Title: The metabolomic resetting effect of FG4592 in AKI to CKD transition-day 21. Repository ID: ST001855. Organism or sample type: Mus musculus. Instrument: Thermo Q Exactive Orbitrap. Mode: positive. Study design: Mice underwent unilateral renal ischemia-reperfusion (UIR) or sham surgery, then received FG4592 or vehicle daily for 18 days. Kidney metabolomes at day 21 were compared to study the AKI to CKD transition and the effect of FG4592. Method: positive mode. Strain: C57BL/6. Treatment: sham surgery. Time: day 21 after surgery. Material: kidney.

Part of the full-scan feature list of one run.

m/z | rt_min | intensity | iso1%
224.1 | 6.83 | 8.8e5 | -
114.1 | 6.83 | 5.8e5 | -
132.1 | 6.83 | 5.4e5 | -
281.2 | 6.83 | 4.4e5 | -
251.1 | 6.83 | 3.7e5 | 20
110.5 | 6.83 | 3.4e5 | -
117.1 | 6.83 | 2.4e5 | -
168.1 | 6.83 | 2.2e5 | -
137.0 | 6.85 | 3.4e6 | 15
199.2 | 6.85 | 1.9e6 | -
144.1 | 6.85 | 1.7e6 | 7
114.1 | 6.85 | 1.7e6 | -
111.1 | 6.85 | 1.6e6 | -
128.1 | 6.85 | 1.3e6 | -
129.1 | 6.85 | 1.2e6 | -
409.7 | 6.85 | 6.4e5 | -
217.2 | 6.85 | 4.0e5 | -
120.1 | 6.85 | 2.9e5 | -
585.4 | 6.88 | 2.5e6 | -
114.1 | 6.88 | 1.5e6 | -
293.7 | 6.88 | 1.4e6 | -
175.1 | 6.88 | 6.2e5 | -
223.1 | 6.88 | 4.5e5 | -
264.2 | 6.91 | 1.9e6 | -
300.2 | 6.91 | 1.1e6 | -
283.2 | 6.91 | 8.1e5 | -
194.1 | 6.91 | 8.1e5 | -
527.4 | 6.91 | 7.6e5 | -
143.0 | 6.91 | 7.1e5 | -
197.1 | 6.91 | 4.4e5 | -
224.0 | 6.91 | 4.2e5 | 22
152.1 | 6.91 | 2.5e5 | -
99.1 | 6.91 | 2.4e5 | -
122.1 | 6.91 | 2.1e5 | -
316.2 | 6.93 | 3.6e6 | 5
171.1 | 6.93 | 2.0e6 | -
146.1 | 6.93 | 1.5e6 | -
200.0 | 6.93 | 1.5e6 | -
144.1 | 6.93 | 1.1e6 | 11
140.1 | 6.93 | 3.2e5 | -
112.0 | 6.93 | 2.8e5 | -
141.1 | 6.93 | 2.2e5 | -
151.1 | 6.96 | 4.4e5 | -
574.5 | 6.96 | 4.4e5 | -
167.0 | 6.96 | 4.1e5 | -
217.2 | 6.96 | 3.7e5 | -
224.1 | 6.96 | 3.3e5 | -
574.7 | 6.96 | 3.2e5 | -
574.3 | 6.96 | 3.0e5 | -
152.1 | 6.96 | 2.9e5 | -
182.1 | 6.96 | 2.3e5 | -
225.1 | 6.98 | 7.2e5 | -
154.0 | 6.98 | 4.0e5 | -
202.1 | 6.98 | 3.6e5 | -
99.0 | 6.98 | 2.8e5 | -
169.0 | 6.98 | 2.5e5 | -
100.1 | 6.98 | 2.2e5 | -
158.1 | 7.01 | 2.3e6 | 6
244.2 | 7.01 | 9.1e5 | -
206.1 | 7.01 | 2.7e5 | -
188.1 | 7.01 | 2.5e5 | -
158.1 | 7.04 | 1.9e6 | 7
114.1 | 7.04 | 1.4e6 | 6
503.9 | 7.04 | 3.8e5 | -
503.6 | 7.04 | 2.7e5 | -
190.0 | 7.06 | 3.2e6 | 12
171.1 | 7.06 | 2.0e6 | -
290.2 | 7.06 | 1.3e6 | -
290.5 | 7.06 | 5.8e5 | -
526.4 | 7.06 | 5.3e5 | -
434.8 | 7.06 | 4.5e5 | -
344.2 | 7.06 | 4.5e5 | -
187.1 | 7.06 | 3.3e5 | -
868.6 | 7.06 | 3.0e5 | -
169.1 | 7.06 | 2.6e5 | -
136.1 | 7.06 | 2.2e5 | -
171.1 | 7.09 | 2.1e6 | 18
123.1 | 7.09 | 1.4e6 | -
263.7 | 7.09 | 1.3e6 | -
128.1 | 7.09 | 1.2e6 | -
263.9 | 7.09 | 8.9e5 | -
107.1 | 7.09 | 5.1e5 | -
351.2 | 7.09 | 4.6e5 | 18
138.1 | 7.09 | 4.3e5 | -
217.2 | 7.09 | 3.7e5 | -
526.9 | 7.09 | 3.6e5 | -
268.2 | 7.09 | 3.4e5 | -
112.1 | 7.09 | 2.5e5 | -
171.1 | 7.11 | 2.2e6 | 17
205.1 | 7.11 | 2.2e6 | -
102.1 | 7.11 | 1.9e6 | -
127.0 | 7.11 | 1.3e6 | -
224.1 | 7.11 | 6.8e5 | -
222.1 | 7.11 | 4.0e5 | -
139.0 | 7.11 | 3.7e5 | 18
155.1 | 7.11 | 3.3e5 | -
351.6 | 7.11 | 3.3e5 | -
89.5 | 7.11 | 2.9e5 | -
90.5 | 7.11 | 2.7e5 | -
169.1 | 7.11 | 2.7e5 | -
271.2 | 7.11 | 2.5e5 | -
457.1 | 7.14 | 2.3e6 | 17
199.2 | 7.14 | 1.6e6 | 17
144.1 | 7.14 | 1.3e6 | -
129.1 | 7.14 | 1.1e6 | -
251.1 | 7.14 | 4.0e5 | -
181.1 | 7.14 | 3.1e5 | -
154.1 | 7.14 | 2.8e5 | -
211.1 | 7.14 | 2.7e5 | -
285.1 | 7.14 | 2.7e5 | -
205.1 | 7.16 | 2.3e6 | 13
102.1 | 7.16 | 1.2e6 | -
294.1 | 7.16 | 1.0e6 | -
194.1 | 7.16 | 7.6e5 | 18
120.1 | 7.16 | 7.0e5 | -
151.1 | 7.16 | 4.2e5 | -
237.2 | 7.16 | 2.7e5 | -
100.1 | 7.16 | 2.7e5 | -
180.1 | 7.19 | 4.8e5 | -
119.1 | 7.19 | 3.1e5 | -
172.2 | 7.19 | 2.7e5 | -
169.1 | 7.19 | 2.5e5 | -
222.1 | 7.19 | 2.5e5 | -
224.1 | 7.21 | 8.2e5 | -
325.2 | 7.21 | 5.2e5 | 14
208.1 | 7.21 | 3.8e5 | -
99.5 | 7.21 | 2.8e5 | -
197.1 | 7.21 | 2.6e5 | -
182.1 | 7.21 | 2.5e5 | -
152.1 | 7.21 | 2.1e5 | -
160.1 | 7.24 | 2.3e6 | -
254.1 | 7.24 | 1.7e6 | -
301.1 | 7.24 | 1.1e6 | -
114.1 | 7.24 | 4.7e5 | -
90.5 | 7.24 | 2.7e5 | -
156.1 | 7.24 | 2.3e5 | -
154.1 | 7.24 | 2.3e5 | -
171.1 | 7.26 | 2.2e6 | -
153.0 | 7.26 | 6.8e5 | -
151.1 | 7.26 | 3.7e5 | -
212.0 | 7.26 | 3.3e5 | 19
139.1 | 7.26 | 2.3e5 | -
294.1 | 7.29 | 9.0e5 | -
110.5 | 7.29 | 3.5e5 | -
187.1 | 7.29 | 3.3e5 | -
237.2 | 7.29 | 2.8e5 | -
169.1 | 7.29 | 2.6e5 | -
152.1 | 7.29 | 2.4e5 | -
263.1 | 7.29 | 2.3e5 | -
137.1 | 7.29 | 2.1e5 | -
300.2 | 7.32 | 2.5e6 | -
246.2 | 7.32 | 2.2e6 | -
599.4 | 7.32 | 1.9e6 | -
123.1 | 7.32 | 1.4e6 | -
133.1 | 7.32 | 3.1e5 | -
99.1 | 7.32 | 2.8e5 | -
125.1 | 7.32 | 2.5e5 | -
179.1 | 7.32 | 2.1e5 | -
265.2 | 7.32 | 2.1e5 | -
156.1 | 7.32 | 2.1e5 | -
222.1 | 7.34 | 1.9e6 | -
129.1 | 7.34 | 1.1e6 | -
316.2 | 7.34 | 1.0e6 | -
243.1 | 7.34 | 8.3e5 | -
174.1 | 7.34 | 6.6e5 | -
184.1 | 7.34 | 5.1e5 | -
167.0 | 7.34 | 4.8e5 | -
146.1 | 7.34 | 3.7e5 | -
206.1 | 7.34 | 3.0e5 | -
288.9 | 7.34 | 2.8e5 | -
288.7 | 7.34 | 2.4e5 | -
176.1 | 7.34 | 2.1e5 | -
83.1 | 7.37 | 3.7e6 | -
130.2 | 7.37 | 3.6e6 | 15
234.1 | 7.37 | 2.0e6 | 8
199.2 | 7.37 | 1.5e6 | 15
113.0 | 7.37 | 1.3e6 | -
117.1 | 7.37 | 1.1e6 | -
202.2 | 7.37 | 8.5e5 | -
124.0 | 7.37 | 7.9e5 | -
223.1 | 7.37 | 5.4e5 | -
256.2 | 7.37 | 3.7e5 | -
128.1 | 7.37 | 3.6e5 | -
139.0 | 7.37 | 2.9e5 | -
102.1 | 7.39 | 1.8e6 | 6
294.9 | 7.39 | 1.3e6 | -
107.1 | 7.39 | 4.8e5 | -
441.8 | 7.39 | 4.5e5 | -
137.1 | 7.39 | 2.1e5 | -
172.1 | 7.42 | 2.0e6 | 8
204.1 | 7.42 | 1.1e6 | -
129.1 | 7.42 | 3.8e5 | -
187.1 | 7.42 | 3.2e5 | -
119.1 | 7.42 | 3.1e5 | -
258.2 | 7.42 | 2.9e5 | -
169.1 | 7.42 | 2.7e5 | -
185.1 | 7.42 | 2.4e5 | -
139.0 | 7.42 | 2.4e5 | -
205.1 | 7.44 | 2.1e6 | 16
223.2 | 7.44 | 8.4e5 | -
268.2 | 7.44 | 7.0e5 | -
245.1 | 7.44 | 6.8e5 | -
133.1 | 7.44 | 2.8e5 | -
194.1 | 7.47 | 7.8e5 | -
130.2 | 7.47 | 7.0e5 | -
223.1 | 7.47 | 5.4e5 | -
167.0 | 7.47 | 4.3e5 | -
224.0 | 7.47 | 4.1e5 | 21
145.9 | 7.49 | 2.6e6 | 3
147.9 | 7.49 | 2.5e6 | 7
190.1 | 7.49 | 2.2e6 | 23
144.1 | 7.49 | 1.6e6 | 9
224.1 | 7.49 | 6.8e5 | -
130.1 | 7.49 | 6.3e5 | -
209.0 | 7.49 | 3.4e5 | -
112.0 | 7.49 | 3.1e5 | -
211.1 | 7.49 | 2.9e5 | -
189.0 | 7.49 | 2.2e5 | -
171.1 | 7.52 | 2.2e6 | 10
144.1 | 7.52 | 1.1e6 | 13
104.1 | 7.52 | 8.5e5 | -
237.2 | 7.52 | 3.3e5 | -
295.2 | 7.54 | 2.7e6 | -
205.1 | 7.54 | 2.4e6 | 13
190.1 | 7.54 | 1.8e6 | 12
441.8 | 7.54 | 1.6e6 | -
442.3 | 7.54 | 9.0e5 | -
160.1 | 7.54 | 7.6e5 | -
88.1 | 7.54 | 4.2e5 | -
217.2 | 7.54 | 3.4e5 | -
128.1 | 7.54 | 3.1e5 | -
470.2 | 7.54 | 2.7e5 | -
137.0 | 7.57 | 3.1e6 | -
127.1 | 7.57 | 7.5e5 | -
120.1 | 7.57 | 6.7e5 | -
114.1 | 7.57 | 5.5e5 | -
211.1 | 7.57 | 3.1e5 | -
185.1 | 7.57 | 2.3e5 | -
155.1 | 7.57 | 2.2e5 | -
168.1 | 7.57 | 2.1e5 | -
378.1 | 7.59 | 2.4e6 | -
128.1 | 7.59 | 1.1e6 | -
191.1 | 7.59 | 9.3e5 | -
399.1 | 7.59 | 7.3e5 | -
360.2 | 7.59 | 4.1e5 | -
850.5 | 7.59 | 3.6e5 | 53
139.0 | 7.59 | 3.1e5 | -
174.1 | 7.59 | 2.5e5 | -
179.1 | 7.59 | 2.5e5 | -
284.5 | 7.59 | 2.4e5 | -
284.2 | 7.62 | 5.5e5 | -
174.0 | 7.62 | 4.2e5 | -
221.1 | 7.62 | 3.9e5 | -
187.1 | 7.62 | 3.2e5 | -
90.5 | 7.62 | 3.1e5 | -
113.1 | 7.62 | 2.4e5 | -
166.1 | 7.64 | 1.1e6 | 18
147.0 | 7.64 | 3.6e5 | -
134.1 | 7.64 | 3.2e5 | -
133.1 | 7.64 | 2.8e5 | -
152.1 | 7.64 | 2.5e5 | -
222.1 | 7.64 | 2.4e5 | -
216.1 | 7.64 | 2.2e5 | -
170.1 | 7.64 | 2.1e5 | -
155.0 | 7.67 | 3.2e6 | -
174.1 | 7.67 | 2.6e6 | -
114.1 | 7.67 | 9.0e5 | -
256.2 | 7.67 | 7.1e5 | -
278.2 | 7.67 | 5.2e5 | -
196.0 | 7.67 | 4.1e5 | -
141.1 | 7.67 | 2.7e5 | -
137.0 | 7.69 | 2.9e6 | 17
144.1 | 7.69 | 1.1e6 | -
129.1 | 7.69 | 8.6e5 | -
110.5 | 7.69 | 3.2e5 | -
129.1 | 7.69 | 3.2e5 | -
171.1 | 7.72 | 2.3e6 | -
113.0 | 7.72 | 1.4e6 | -
111.1 | 7.72 | 1.4e6 | -
194.1 | 7.72 | 8.2e5 | -
224.1 | 7.72 | 7.7e5 | 13
114.1 | 7.72 | 5.3e5 | -
151.1 | 7.72 | 4.2e5 | -
171.1 | 7.72 | 3.3e5 | -
237.2 | 7.72 | 2.9e5 | -
211.1 | 7.72 | 2.3e5 | -
117.1 | 7.72 | 2.1e5 | -
205.1 | 7.74 | 2.3e6 | -
120.1 | 7.74 | 5.8e5 | -
221.1 | 7.74 | 3.8e5 | -
133.1 | 7.74 | 3.5e5 | -
187.1 | 7.74 | 3.3e5 | -
119.1 | 7.74 | 2.7e5 | -
226.1 | 7.77 | 1.8e6 | 9
169.1 | 7.77 | 5.5e5 | -
157.0 | 7.77 | 3.8e5 | -
125.1 | 7.77 | 2.7e5 | -
166.1 | 7.80 | 1.2e6 | -
194.1 | 7.80 | 8.1e5 | 15
292.2 | 7.80 | 5.7e5 | -
171.1 | 7.80 | 4.5e5 | -
138.1 | 7.80 | 4.4e5 | -
127.1 | 7.80 | 3.9e5 | -
110.5 | 7.80 | 3.5e5 | -
267.2 | 7.80 | 3.0e5 | -
222.1 | 7.80 | 2.3e5 | -
205.1 | 7.82 | 2.2e6 | -
160.1 | 7.82 | 1.1e6 | 9
284.2 | 7.82 | 3.4e5 | -
126.1 | 7.82 | 3.2e5 | -
328.2 | 7.82 | 3.1e5 | -
185.1 | 7.82 | 2.6e5 | -
191.1 | 7.82 | 2.5e5 | -
105.0 | 7.85 | 2.5e6 | -
118.1 | 7.85 | 2.4e6 | 12
129.1 | 7.85 | 1.0e6 | -
181.1 | 7.85 | 7.7e5 | -
107.1 | 7.85 | 5.0e5 | -
217.2 | 7.85 | 3.8e5 | -
292.4 | 7.85 | 3.3e5 | -
162.1 | 7.85 | 3.3e5 | -
128.1 | 7.85 | 3.3e5 | -
152.1 | 7.85 | 2.9e5 | -
113.0 | 7.87 | 1.5e6 | -
104.1 | 7.87 | 1.1e6 | -
176.1 | 7.87 | 4.0e5 | -
181.1 | 7.87 | 3.8e5 | -
169.1 | 7.87 | 3.0e5 | -
90.5 | 7.87 | 2.8e5 | -
154.0 | 7.87 | 2.5e5 | -
205.1 | 7.90 | 2.2e6 | 13
123.1 | 7.90 | 1.2e6 | -
136.1 | 7.90 | 9.2e5 | -
194.1 | 7.90 | 7.5e5 | -
375.1 | 7.90 | 5.9e5 | -
699.4 | 7.90 | 5.7e5 | 37
256.2 | 7.90 | 4.8e5 | -
196.1 | 7.90 | 3.8e5 | -
350.7 | 7.90 | 3.3e5 | -
141.1 | 7.90 | 2.4e5 | -
155.1 | 7.90 | 2.0e5 | -
183.0 | 7.92 | 1.1e6 | -
224.1 | 7.92 | 7.1e5 | -
350.2 | 7.92 | 6.8e5 | -
222.1 | 7.92 | 2.2e5 | -
144.1 | 7.95 | 9.6e5 | -
275.2 | 7.95 | 2.9e5 | -
416.2 | 7.98 | 3.7e6 | 25
476.3 | 7.98 | 2.8e6 | -
137.1 | 7.98 | 2.7e6 | 4
226.1 | 7.98 | 2.6e6 | 12
129.1 | 7.98 | 9.2e5 | -
127.1 | 7.98 | 6.0e5 | -
219.1 | 7.98 | 3.0e5 | -
202.1 | 7.98 | 2.8e5 | -
167.1 | 7.98 | 2.4e5 | -
186.1 | 7.98 | 2.3e5 | -
301.1 | 8.00 | 1.2e6 | -
114.1 | 8.00 | 8.0e5 | -
243.1 | 8.00 | 3.2e5 | -
133.1 | 8.00 | 3.1e5 | -
191.0 | 8.00 | 2.5e5 | -
168.1 | 8.00 | 2.1e5 | -
205.1 | 8.02 | 2.2e6 | -
107.1 | 8.02 | 5.2e5 | -
174.1 | 8.02 | 3.0e5 | -
237.2 | 8.02 | 3.0e5 | -
117.1 | 8.02 | 2.5e5 | -
171.1 | 8.05 | 2.3e6 | -
200.0 | 8.05 | 1.3e6 | -
144.1 | 8.05 | 1.1e6 | -
128.1 | 8.05 | 1.0e6 | -
151.1 | 8.05 | 4.2e5 | -
90.5 | 8.05 | 2.7e5 | -
197.1 | 8.05 | 2.2e5 | -
205.1 | 8.07 | 2.3e6 | -
235.2 | 8.07 | 1.3e6 | -
132.1 | 8.07 | 4.6e5 | -
157.0 | 8.07 | 4.1e5 | -
221.1 | 8.07 | 3.1e5 | -
191.1 | 8.07 | 2.8e5 | -
484.2 | 8.07 | 2.6e5 | -
235.2 | 8.10 | 1.1e6 | -
258.1 | 8.10 | 9.2e5 | -
130.1 | 8.10 | 6.8e5 | -
114.1 | 8.10 | 4.4e5 | -
151.1 | 8.10 | 4.1e5 | -
211.1 | 8.10 | 2.8e5 | -
113.0 | 8.13 | 1.5e6 | -
132.1 | 8.13 | 4.6e5 | -
183.1 | 8.13 | 2.6e5 | -
191.1 | 8.13 | 2.3e5 | -
111.1 | 8.15 | 3.1e6 | 7
199.2 | 8.15 | 1.6e6 | 11
129.1 | 8.15 | 1.3e6 | -
224.1 | 8.15 | 8.0e5 | -
221.1 | 8.15 | 4.8e5 | -
110.5 | 8.15 | 3.3e5 | -
157.0 | 8.15 | 3.3e5 | -
141.1 | 8.15 | 2.8e5 | -
